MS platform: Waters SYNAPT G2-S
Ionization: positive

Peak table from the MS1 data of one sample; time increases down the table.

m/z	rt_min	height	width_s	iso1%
207.174	6.89	1.2e3	32	-
337.199	6.89	1.1e3	17	-
273.185	6.89	9.6e2	33	-
469.205	6.89	7.9e2	20	-
267.156	6.89	6.5e2	36	-
144.992	6.89	6.2e2	57	-
481.204	6.89	6.1e2	25	-
283.241	6.97	1.7e3	22	-
455.223	6.97	1.3e3	25	-
429.241	6.97	7.3e2	17	-
207.109	6.97	6.2e2	32	-
305.172	6.97	5.9e2	28	-
243.211	7.03	1.9e3	24	-
303.193	7.03	1.3e3	49	-
414.268	7.03	7.1e2	49	-
158.963	7.03	3.8e2	51	-
215.179	7.11	6.6e2	62	-
457.239	7.11	6.5e2	12	-
475.170	7.16	7.6e2	17	-
282.223	7.16	5.4e2	23	-
203.179	7.22	1.2e3	20	-
229.195	7.22	8.3e2	16	-
493.238	7.22	8.1e2	25	-
339.270	7.22	8.0e2	32	-
259.095	7.22	6.0e2	15	-
397.309	7.22	6.0e2	28	-
273.095	7.22	3.3e2	23	-
497.232	7.22	2.9e2	28	-
527.316	7.22	2.3e2	31	-
523.287	7.30	1.7e3	28	-
366.264	7.30	1.6e3	13	-
143.959	7.30	5.5e2	135	-
159.957	7.30	3.9e2	28	-
275.201	7.30	3.6e2	31	-
285.186	7.30	2.4e2	25	-
145.954	7.30	2.1e2	53	-
495.256	7.36	6.1e2	33	-
110.009	7.36	3.3e2	36	-
301.217	7.36	3.0e2	28	-
479.269	7.44	1.6e3	28	-
281.186	7.44	1.3e3	16	-
371.162	7.44	7.5e2	31	-
417.149	7.44	6.9e2	25	-
559.244	7.44	4.3e2	25	-
635.375	7.44	4.0e2	20	-
182.962	7.44	2.7e2	51	-
231.136	7.44	1.8e2	36	-
419.203	7.50	7.6e2	20	-
193.124	7.50	7.1e2	13	-
493.272	7.57	1.0e3	28	-
405.223	7.57	8.2e2	12	-
149.023	7.57	7.3e2	16	-
464.282	7.57	5.7e2	20	-
323.182	7.63	7.3e2	16	-
142.986	7.63	2.6e2	44	-
317.175	7.69	1.6e3	24	-
277.177	7.69	3.9e2	31	-
191.106	7.69	2.6e2	24	-
163.076	7.69	2.2e2	33	-
116.963	7.69	2.0e2	60	-
201.956	7.69	2.0e2	43	-
101.011	7.69	1.7e2	28	-
345.204	7.77	7.6e2	39	-
145.981	7.77	1.7e2	79	-
421.220	7.82	1.1e3	20	-
286.310	7.82	6.7e2	24	-
293.171	7.82	2.8e2	43	-
167.986	7.82	2.0e2	39	-
125.091	7.82	1.6e2	28	-
130.050	7.82	1.5e2	36	-
219.175	7.90	5.7e2	28	-
104.954	7.90	2.1e2	44	-
146.981	7.90	2.0e2	60	-
329.210	7.96	8.0e2	20	-
101.965	8.04	3.7e2	104	-
307.187	8.10	1.3e3	24	-
255.210	8.10	8.5e2	24	-
143.981	8.10	5.6e2	108	-
293.209	8.10	5.5e2	56	-
381.259	8.10	4.8e2	28	-
171.098	8.10	4.4e2	33	-
259.167	8.15	8.9e2	36	-
102.955	8.15	6.3e2	104	-
140.994	8.15	5.7e2	112	-
243.884	8.15	5.0e2	137	-
247.167	8.15	3.5e2	56	-
138.981	8.15	2.2e2	20	-
125.965	8.15	1.8e2	33	-
325.196	8.15	1.7e2	20	-
177.127	8.15	1.5e2	24	-
367.243	8.23	1.5e3	21	-
385.177	8.23	1.3e3	44	24
256.300	8.23	9.4e2	20	-
118.067	8.23	3.3e2	28	-
137.964	8.23	2.9e2	76	-
126.960	8.29	8.6e2	81	-
249.182	8.29	6.6e2	24	-
165.991	8.29	5.8e2	133	-
235.205	8.29	3.8e2	61	-
263.237	8.29	3.3e2	31	-
213.109	8.29	2.8e2	88	-
108.069	8.29	2.5e2	56	-
295.227	8.29	2.2e2	16	-
117.960	8.37	1.2e3	132	-
200.200	8.37	5.2e2	31	-
215.890	8.37	4.1e2	104	-
116.973	8.37	3.8e2	72	-
289.125	8.37	3.8e2	36	-
383.182	8.37	3.2e2	20	-
101.958	8.37	2.8e2	67	-
441.295	8.37	2.5e2	28	-
109.969	8.37	2.3e2	71	-
138.973	8.37	2.1e2	28	-
140.962	8.37	1.8e2	48	-
114.980	8.37	1.8e2	39	-
286.309	8.42	1.6e3	13	-
237.147	8.42	1.4e3	28	-
133.975	8.42	4.5e2	104	-
321.202	8.42	2.4e2	16	-
136.049	8.42	2.2e2	43	-
269.210	8.50	6.6e2	48	-
167.986	8.50	3.4e2	36	-
245.880	8.50	2.5e2	60	-
187.147	8.50	1.4e2	16	-
124.965	8.56	1.8e3	112	-
318.240	8.56	1.4e3	20	-
263.199	8.56	1.1e3	23	-
156.042	8.56	5.8e2	197	-
333.148	8.56	5.3e2	12	-
365.228	8.56	2.4e2	52	-
647.373	8.62	4.3e2	28	-
142.986	8.62	3.5e2	32	-
125.972	8.62	2.7e2	52	-
178.121	8.62	2.6e2	40	-
188.130	8.62	2.2e2	36	-
125.072	8.62	1.9e2	36	-
195.122	8.62	1.7e2	61	-
335.219	8.70	1.6e3	16	-
322.271	8.70	7.0e2	16	-
163.075	8.70	6.8e2	28	-
100.511	8.70	5.7e2	43	-
142.991	8.70	2.4e2	51	-
135.971	8.70	2.2e2	56	-
220.108	8.70	2.0e2	40	-
119.957	8.70	1.9e2	71	-
430.389	8.75	1.7e3	12	-
595.350	8.75	8.5e2	28	-
361.147	8.75	6.7e2	16	-
329.209	8.75	6.1e2	41	-
277.214	8.83	1.2e3	23	-
100.510	8.83	8.0e2	68	-
279.192	8.83	4.6e2	36	-
319.224	8.83	3.7e2	52	-
279.231	8.83	2.8e2	49	-
128.957	8.83	2.3e2	51	-
185.888	8.83	1.9e2	52	-
133.064	8.89	1.3e3	160	-
140.992	8.89	3.7e2	41	-
397.324	8.89	3.0e2	36	-
369.350	8.89	2.9e2	20	-
235.167	8.89	2.2e2	32	-
482.811	8.97	7.6e2	25	-
174.090	8.97	5.3e2	125	-
107.061	8.97	2.3e2	53	-
766.527	9.03	7.3e2	12	-
475.301	9.03	5.9e2	23	-
401.150	9.03	3.6e2	20	-
445.167	9.03	2.7e2	32	-
638.385	9.03	2.5e2	23	-
291.229	9.09	1.2e3	20	-
297.238	9.09	9.9e2	16	-
120.081	9.09	4.4e2	53	-
751.514	9.09	4.1e2	15	-
550.430	9.17	1.3e3	25	-
619.437	9.17	1.2e3	33	-
313.214	9.17	8.0e2	40	-
431.279	9.17	3.5e2	15	-
119.089	9.17	2.6e2	105	-
311.219	9.22	1.6e3	28	-
239.090	9.22	5.0e2	81	-
349.231	9.22	4.4e2	28	-
327.099	9.30	1.1e3	17	-
531.386	9.30	6.4e2	25	-
307.224	9.30	5.1e2	41	-
321.239	9.30	5.0e2	28	-
402.356	9.30	4.3e2	40	-
362.763	9.30	2.9e2	33	-
343.131	9.36	1.7e3	33	-
305.244	9.36	1.3e3	32	-
487.359	9.36	1.0e3	25	-
359.104	9.36	5.4e2	32	-
427.210	9.36	4.9e2	24	-
337.230	9.36	4.3e2	40	-
665.295	9.36	2.9e2	25	-
114.067	9.44	1.4e3	117	-
449.196	9.44	1.1e3	43	-
622.469	9.44	9.2e2	20	-
138.055	9.44	6.6e2	48	-
236.167	9.44	6.5e2	78	-
473.342	9.44	6.2e2	37	-
395.237	9.44	6.0e2	33	-
152.022	9.44	5.4e2	81	-
195.123	9.44	4.2e2	60	-
443.297	9.44	4.1e2	40	-
114.092	9.44	4.0e2	117	-
185.889	9.44	3.6e2	20	-
141.066	9.44	3.5e2	96	-
121.040	9.44	2.8e2	76	-
199.180	9.50	1.3e3	109	-
355.244	9.50	1.2e3	28	-
395.240	9.50	7.3e2	40	-
213.107	9.50	6.3e2	41	-
229.068	9.50	5.8e2	84	-
333.151	9.50	4.8e2	216	-
190.108	9.50	2.9e2	132	-
351.249	9.56	1.3e3	28	-
427.244	9.56	1.0e3	15	-
319.259	9.56	9.4e2	15	-
577.243	9.56	6.1e2	45	-
329.231	9.56	5.6e2	20	-
151.098	9.56	4.4e2	28	-
621.270	9.56	3.3e2	129	-
166.085	9.56	3.2e2	57	-
164.127	9.56	2.9e2	28	-
185.115	9.64	1.1e3	32	-
443.216	9.64	9.1e2	17	-
339.250	9.64	9.1e2	17	-
268.850	9.64	7.3e2	56	-
136.022	9.64	5.5e2	124	-
216.922	9.64	4.9e2	73	-
320.863	9.64	4.7e2	45	-
192.113	9.64	3.7e2	33	-
167.118	9.64	3.4e2	40	-
126.066	9.64	2.9e2	17	-
362.150	9.64	2.9e2	71	-
202.861	9.64	2.5e2	43	-
405.172	9.70	9.7e2	132	-
415.281	9.70	9.4e2	37	-
230.141	9.70	7.3e2	28	-
284.823	9.70	6.0e2	63	-
329.224	9.70	5.6e2	20	-
381.259	9.70	4.4e2	56	-
187.145	9.70	4.4e2	52	-
107.061	9.70	4.0e2	180	-
258.822	9.70	3.9e2	40	-
705.128	9.70	3.8e2	56	-
100.076	9.70	2.8e2	129	-
631.271	9.70	2.8e2	37	-
653.289	9.70	2.4e2	32	-
709.322	9.70	1.8e2	52	-
261.110	9.78	1.3e3	112	-
427.300	9.78	9.7e2	20	-
226.159	9.78	9.2e2	96	-
369.259	9.78	6.8e2	28	-
471.327	9.78	6.4e2	16	-
300.788	9.78	6.3e2	32	-
187.094	9.78	5.4e2	112	-
336.837	9.78	5.2e2	76	-
190.097	9.78	4.1e2	61	-
285.130	9.78	4.0e2	109	-
399.247	9.78	4.0e2	72	-
352.810	9.78	4.0e2	21	-
164.107	9.78	3.1e2	57	-
549.191	9.78	2.6e2	40	-
776.710	9.78	1.9e2	36	-
383.276	9.83	1.7e3	16	-
216.837	9.83	1.3e3	56	-
360.243	9.83	1.2e3	100	38
187.126	9.83	1.2e3	61	-
284.813	9.83	6.7e2	32	-
368.774	9.83	6.7e2	32	-
557.093	9.83	6.3e2	72	-
582.859	9.83	6.2e2	25	-
252.876	9.83	5.7e2	69	-
227.126	9.83	3.7e2	36	-
540.797	9.83	2.8e2	28	-
611.186	9.83	2.6e2	40	-
308.206	9.83	2.6e2	48	-
171.100	9.91	1.8e3	239	-
200.863	9.91	1.8e3	56	-
171.149	9.91	1.7e3	184	-
245.099	9.91	1.0e3	168	-
243.120	9.91	9.7e2	120	25
232.812	9.91	6.0e2	68	-
190.133	9.91	4.4e2	53	-
193.132	9.91	4.0e2	247	-
255.120	9.91	4.0e2	53	-
605.394	9.91	4.0e2	35	-
373.218	9.91	3.7e2	20	-
207.124	9.91	3.5e2	60	-
316.762	9.91	3.5e2	36	-
682.792	9.91	3.4e2	33	-
157.084	9.91	3.4e2	172	-
135.003	9.91	3.0e2	100	-
222.850	9.91	2.9e2	61	-
761.569	9.91	2.5e2	28	-
192.137	9.91	2.4e2	36	-
279.093	9.97	1.8e3	247	-
301.075	9.97	1.7e3	65	-
224.029	9.97	6.6e2	120	-
136.049	9.97	5.2e2	43	-
247.168	9.97	5.2e2	76	-
137.071	9.97	4.7e2	100	-
445.166	9.97	4.2e2	32	-
289.070	9.97	4.0e2	28	-
593.219	9.97	4.0e2	68	-
352.897	9.97	4.0e2	68	-
245.136	9.97	3.2e2	135	-
203.130	9.97	2.7e2	89	-
171.063	9.97	2.5e2	32	-
164.143	9.97	2.1e2	48	-
361.146	10.03	1.7e3	132	-
213.146	10.03	7.5e2	168	-
215.089	10.03	7.0e2	84	-
189.113	10.03	5.2e2	65	-
285.203	10.03	4.5e2	73	-
248.872	10.03	4.2e2	32	-
384.748	10.03	3.8e2	40	-
457.344	10.03	3.3e2	36	-
257.100	10.03	3.2e2	69	-
353.206	10.03	3.1e2	151	-
188.121	10.03	2.5e2	48	-
140.081	10.03	1.9e2	23	-
201.073	10.11	1.1e3	109	-
315.177	10.11	7.6e2	96	-
301.162	10.11	7.6e2	180	-
220.112	10.11	6.5e2	132	-
352.804	10.11	5.0e2	32	-
259.116	10.11	4.7e2	84	-
239.087	10.11	4.3e2	68	-
240.003	10.11	4.0e2	60	-
406.175	10.11	3.6e2	45	-
175.098	10.11	3.1e2	45	-
376.259	10.11	3.0e2	53	-
530.838	10.11	3.0e2	20	-
191.119	10.11	2.6e2	40	-
150.977	10.11	2.6e2	40	-
189.102	10.11	2.0e2	25	-
152.062	10.11	1.9e2	28	-
284.295	10.16	1.4e3	20	-
271.151	10.16	8.9e2	231	-
383.316	10.16	8.7e2	28	-
332.333	10.16	7.1e2	28	-
289.125	10.16	6.6e2	147	-
191.129	10.16	4.0e2	68	-
168.138	10.16	2.9e2	28	-
533.219	10.24	4.0e2	108	-
401.140	10.24	3.9e2	43	-
489.196	10.24	3.8e2	40	-
229.106	10.24	3.6e2	109	-
104.071	10.24	2.8e2	140	-
165.048	10.24	2.4e2	36	-
623.291	10.24	2.4e2	33	-
380.899	10.24	2.0e2	36	-
250.176	10.24	1.9e2	51	-
382.315	10.30	6.1e2	160	-
449.200	10.30	4.6e2	59	-
147.092	10.30	4.2e2	104	-
305.155	10.30	4.1e2	53	-
577.247	10.30	3.6e2	60	-
244.922	10.30	3.5e2	44	-
343.171	10.30	3.4e2	53	-
194.130	10.30	3.1e2	48	-
313.163	10.30	2.9e2	20	-
352.101	10.30	2.7e2	15	-
831.693	10.30	2.7e2	33	-
152.082	10.30	2.4e2	135	-
556.773	10.30	2.2e2	40	-
193.110	10.30	1.9e2	25	-
430.912	10.38	8.6e2	108	-
176.118	10.38	6.7e2	53	-
598.839	10.38	5.0e2	31	-
250.867	10.38	3.9e2	60	-
154.098	10.38	3.1e2	99	-
566.886	10.38	2.9e2	80	-
103.076	10.38	2.6e2	48	-
258.137	10.38	2.2e2	28	-
164.118	10.44	7.5e2	25	-
234.894	10.44	4.2e2	132	-
377.214	10.44	3.6e2	40	-
609.259	10.44	3.0e2	48	-
121.077	10.44	2.8e2	53	-
361.245	10.44	1.6e2	36	-
180.113	10.50	4.1e2	112	-
421.230	10.50	3.3e2	33	-
558.093	10.50	2.7e2	51	-
376.213	10.50	2.6e2	40	-
191.118	10.57	3.8e2	23	-
420.884	10.57	3.4e2	64	-
656.793	10.57	3.1e2	72	-
227.127	10.57	3.0e2	97	-
286.951	10.57	2.2e2	23	-
333.333	10.57	1.9e2	31	-
137.108	10.63	1.1e3	176	-
207.110	10.63	7.3e2	173	-
301.160	10.63	6.2e2	39	-
247.165	10.63	4.5e2	120	-
292.075	10.63	3.3e2	56	-
313.213	10.63	2.8e2	21	-
366.241	10.63	2.7e2	59	-
